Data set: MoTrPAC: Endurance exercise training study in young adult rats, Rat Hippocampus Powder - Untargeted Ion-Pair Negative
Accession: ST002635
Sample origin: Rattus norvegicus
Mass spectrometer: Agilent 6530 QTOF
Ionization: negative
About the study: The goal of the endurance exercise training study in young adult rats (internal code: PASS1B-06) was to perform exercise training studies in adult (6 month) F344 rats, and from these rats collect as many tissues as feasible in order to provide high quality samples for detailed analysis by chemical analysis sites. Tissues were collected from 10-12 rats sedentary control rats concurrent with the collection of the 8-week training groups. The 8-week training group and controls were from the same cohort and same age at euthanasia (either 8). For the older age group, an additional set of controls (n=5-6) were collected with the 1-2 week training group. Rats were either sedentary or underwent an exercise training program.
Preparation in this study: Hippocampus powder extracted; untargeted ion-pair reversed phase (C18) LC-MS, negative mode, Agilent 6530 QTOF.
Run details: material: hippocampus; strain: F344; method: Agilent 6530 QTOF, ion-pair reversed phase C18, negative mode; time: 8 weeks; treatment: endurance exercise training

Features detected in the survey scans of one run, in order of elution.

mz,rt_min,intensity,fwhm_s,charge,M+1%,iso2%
1119.057,14.09,1.7e3,20,1,64,99
1185.058,14.09,1.7e3,16,-,-,-
1197.050,14.09,1.6e3,7,-,-,-
1055.047,14.09,1.6e3,16,-,-,-
1155.063,14.09,1.6e3,11,-,-,-
1029.045,14.09,1.5e3,11,1,70,-
1079.052,14.09,1.4e3,21,1,77,109
1016.060,14.09,1.2e3,10,-,-,-
1032.063,14.09,1.1e3,13,-,-,-
1036.065,14.09,1.1e3,5,-,-,-
484.277,14.10,2.1e3,24,-,-,-
472.256,14.10,1.8e3,23,-,-,-
1151.053,14.10,1.8e3,16,1,68,98
1143.057,14.10,1.8e3,16,1,84,-
1093.052,14.10,1.7e3,19,-,-,-
1149.051,14.10,1.7e3,6,-,-,-
1111.054,14.10,1.7e3,16,-,-,-
1141.051,14.10,1.6e3,17,-,-,-
1095.048,14.10,1.6e3,14,-,-,-
1075.049,14.10,1.6e3,5,-,-,-
1073.053,14.10,1.5e3,11,-,-,-
1176.064,14.10,1.4e3,10,-,-,-
1085.042,14.10,1.4e3,7,-,-,-
1057.048,14.10,1.4e3,17,1,81,100
1072.055,14.10,1.3e3,10,-,-,-
1033.040,14.10,1.3e3,5,-,-,-
1138.072,14.10,1.2e3,10,-,-,-
995.041,14.10,1.2e3,8,-,-,-
1108.076,14.10,1.2e3,14,-,-,-
1102.052,14.10,1.2e3,7,-,-,-
1045.043,14.10,1.2e3,12,-,-,-
1018.055,14.10,1.1e3,12,-,-,-
467.287,14.12,3.3e3,22,-,-,-
1187.063,14.12,2.2e3,9,-,-,-
1131.050,14.12,1.9e3,16,-,-,-
572.311,14.12,1.8e3,23,-,-,-
1148.078,14.12,1.6e3,7,-,-,-
1124.061,14.12,1.5e3,10,-,-,-
1192.070,14.12,1.5e3,13,-,-,-
1106.055,14.12,1.4e3,9,-,-,-
1182.056,14.12,1.4e3,6,-,-,-
512.307,14.12,1.4e3,10,-,-,-
1065.048,14.12,1.4e3,14,-,-,-
1129.051,14.12,1.4e3,9,-,-,-
1053.049,14.12,1.4e3,15,1,90,-
1164.069,14.12,1.4e3,8,-,-,-
1088.061,14.12,1.2e3,7,-,-,-
1068.057,14.12,1.1e3,5,-,-,-
1178.056,14.14,1.4e3,7,-,-,-
947.042,14.14,1.2e3,14,-,-,-
1037.016,14.15,1.7e3,13,-,-,-
1028.040,14.15,1.4e3,6,-,-,-
996.708,14.17,4.7e3,19,-,-,-
656.811,14.17,3.6e3,10,-,-,-
1122.992,14.17,2.3e3,22,-,-,-
1187.020,14.17,2.1e3,25,-,-,-
1095.009,14.17,1.7e3,17,-,-,-
1051.017,14.17,1.7e3,12,-,-,-
1073.014,14.17,1.7e3,11,-,-,-
1188.046,14.17,1.7e3,10,-,-,-
1117.011,14.19,2.4e3,9,-,-,-
953.009,14.19,2.2e3,20,-,-,-
391.277,14.19,2.2e3,13,-,-,-
868.037,14.19,1.9e3,20,-,-,-
1157.018,14.19,1.8e3,5,-,-,-
1033.008,14.19,1.8e3,5,1,90,-
1133.013,14.19,1.7e3,26,-,-,-
1047.009,14.19,1.6e3,10,-,-,-
1032.026,14.19,1.5e3,16,-,-,-
972.022,14.19,1.3e3,4,-,-,-
948.985,14.19,1.3e3,8,-,-,-
910.974,14.19,1.2e3,14,-,-,-
741.787,14.20,4.7e3,24,-,-,-
1173.011,14.20,2.2e3,20,-,-,-
1153.021,14.20,2.1e3,10,-,-,-
1131.014,14.20,2.0e3,23,-,-,-
1169.012,14.20,2.0e3,21,-,-,-
1139.012,14.20,2.0e3,22,1,94,100
1089.010,14.20,2.0e3,15,-,-,-
1061.011,14.20,1.9e3,19,-,-,-
1196.038,14.20,1.9e3,17,-,-,-
1181.023,14.20,1.9e3,5,-,-,-
407.252,14.20,1.9e3,16,-,-,-
1055.014,14.20,1.8e3,5,-,-,-
1026.015,14.20,1.8e3,11,-,-,-
1045.005,14.20,1.6e3,9,-,-,-
1075.013,14.20,1.6e3,13,-,-,-
1065.013,14.20,1.6e3,5,-,-,-
950.015,14.20,1.5e3,8,-,-,-
952.016,14.20,1.3e3,32,-,-,-
1003.024,14.20,1.3e3,10,-,-,-
983.973,14.22,4.1e3,10,-,-,-
1165.017,14.22,2.2e3,24,-,-,-
1109.010,14.22,2.2e3,17,-,-,-
1197.016,14.22,2.0e3,16,-,-,-
1121.014,14.22,2.0e3,26,-,-,-
1099.014,14.22,1.8e3,10,-,-,-
1059.014,14.22,1.7e3,14,-,-,-
971.003,14.22,1.7e3,11,-,-,-
1086.019,14.22,1.7e3,7,-,-,-
1053.006,14.22,1.6e3,16,-,-,-
1046.024,14.22,1.5e3,5,-,-,-
994.025,14.22,1.4e3,11,1,75,-
1015.001,14.22,1.4e3,10,-,-,-
919.003,14.22,1.4e3,10,-,-,-
973.011,14.22,1.3e3,28,-,-,-
1058.029,14.22,1.3e3,5,-,-,-
964.992,14.22,1.1e3,12,-,-,-
911.736,14.24,4.2e3,24,-,-,-
1087.011,14.24,2.4e3,21,-,-,-
1177.021,14.24,2.3e3,19,-,-,-
1125.014,14.24,2.2e3,24,-,-,-
1168.027,14.24,2.2e3,23,-,-,-
1183.013,14.24,2.0e3,12,-,-,-
1192.026,14.24,2.0e3,7,-,-,-
1107.015,14.24,1.9e3,21,-,-,-
1049.003,14.24,1.9e3,14,-,-,-
1163.018,14.24,1.8e3,15,-,-,-
1114.023,14.24,1.7e3,25,-,-,-
1035.010,14.24,1.7e3,24,-,-,-
1021.018,14.24,1.6e3,6,-,-,-
1007.009,14.24,1.6e3,6,-,-,-
909.323,14.24,1.5e3,6,-,-,-
415.340,14.24,1.4e3,10,-,-,-
1014.020,14.24,1.2e3,10,-,-,-
915.000,14.24,1.2e3,13,-,-,-
945.006,14.24,1.2e3,9,-,-,-
948.009,14.24,1.1e3,12,-,-,-
1120.036,14.25,1.7e3,10,-,-,-
826.759,14.27,4.7e3,19,-,-,-
739.372,14.27,3.2e3,6,-,-,-
717.392,14.27,2.6e3,6,-,-,-
824.350,14.27,2.5e3,5,1,52,-
1174.025,14.27,2.4e3,25,-,-,-
1137.010,14.27,2.3e3,24,-,-,-
1159.013,14.27,2.2e3,15,-,-,-
494.267,14.27,2.1e3,7,-,-,-
1142.023,14.27,2.0e3,24,-,-,-
1093.001,14.27,2.0e3,11,-,-,-
1105.013,14.27,2.0e3,10,-,-,-
1130.029,14.27,1.8e3,11,-,-,-
1071.011,14.27,1.8e3,9,-,-,-
1135.027,14.27,1.8e3,9,-,-,-
1158.030,14.27,1.8e3,10,-,-,-
1044.024,14.27,1.7e3,10,-,-,-
1102.026,14.27,1.7e3,10,-,-,-
1088.030,14.27,1.6e3,10,-,-,-
954.013,14.27,1.6e3,24,-,-,-
1027.007,14.27,1.5e3,16,-,-,-
143.987,14.27,1.4e3,23,-,-,-
225.179,14.27,1.3e3,6,-,-,-
916.016,14.27,1.1e3,9,-,-,-
544.262,14.29,3.0e3,15,-,-,-
1171.006,14.29,2.6e3,20,-,-,-
598.327,14.29,2.5e3,4,-,-,-
1062.013,14.29,2.3e3,16,-,-,-
1155.015,14.29,2.2e3,22,-,-,-
434.273,14.29,2.2e3,5,-,-,-
603.353,14.29,2.1e3,4,-,-,-
1161.012,14.29,2.1e3,26,-,-,-
1124.021,14.29,2.1e3,10,-,-,-
1166.019,14.29,2.1e3,10,-,-,-
1195.014,14.29,2.0e3,24,-,-,-
640.383,14.29,1.9e3,6,-,-,-
1190.033,14.29,1.9e3,10,-,-,-
1010.992,14.29,1.9e3,12,-,-,-
1077.009,14.29,1.9e3,9,-,-,-
1074.018,14.29,1.8e3,23,-,-,-
1024.003,14.29,1.5e3,6,-,-,-
1019.003,14.29,1.5e3,26,-,-,-
978.013,14.29,1.5e3,7,1,85,-
1002.020,14.29,1.4e3,9,-,-,-
686.187,14.29,1.4e3,8,-,-,-
927.999,14.29,1.4e3,23,-,-,-
993.000,14.29,1.3e3,33,-,-,-
63.991,14.29,1.3e3,8,-,-,-
960.007,14.29,1.1e3,8,-,-,-
1040.010,14.30,2.9e3,20,1,70,-
1038.000,14.30,2.9e3,11,-,-,-
1144.024,14.30,2.2e3,23,1,90,-
1176.022,14.30,2.1e3,17,-,-,-
1103.011,14.30,2.0e3,12,-,-,-
1097.013,14.30,1.9e3,26,-,-,-
1064.027,14.30,1.8e3,9,-,-,-
1091.018,14.30,1.8e3,11,1,85,104
1110.032,14.30,1.8e3,10,-,-,-
1082.031,14.30,1.7e3,6,-,-,-
471.990,14.30,1.7e3,24,-,-,-
1086.039,14.30,1.6e3,7,-,-,-
469.016,14.30,1.5e3,23,-,-,-
969.008,14.30,1.5e3,7,-,-,-
1198.037,14.30,1.5e3,9,-,-,-
976.022,14.30,1.4e3,11,-,-,-
920.005,14.30,1.2e3,16,1,85,74
950.995,14.30,1.1e3,24,-,-,-
1134.019,14.32,2.2e3,24,-,-,-
1084.022,14.32,1.9e3,11,-,-,-
1151.014,14.32,1.9e3,21,-,-,-
316.911,14.32,1.9e3,13,-,-,-
1012.019,14.32,1.7e3,37,-,-,-
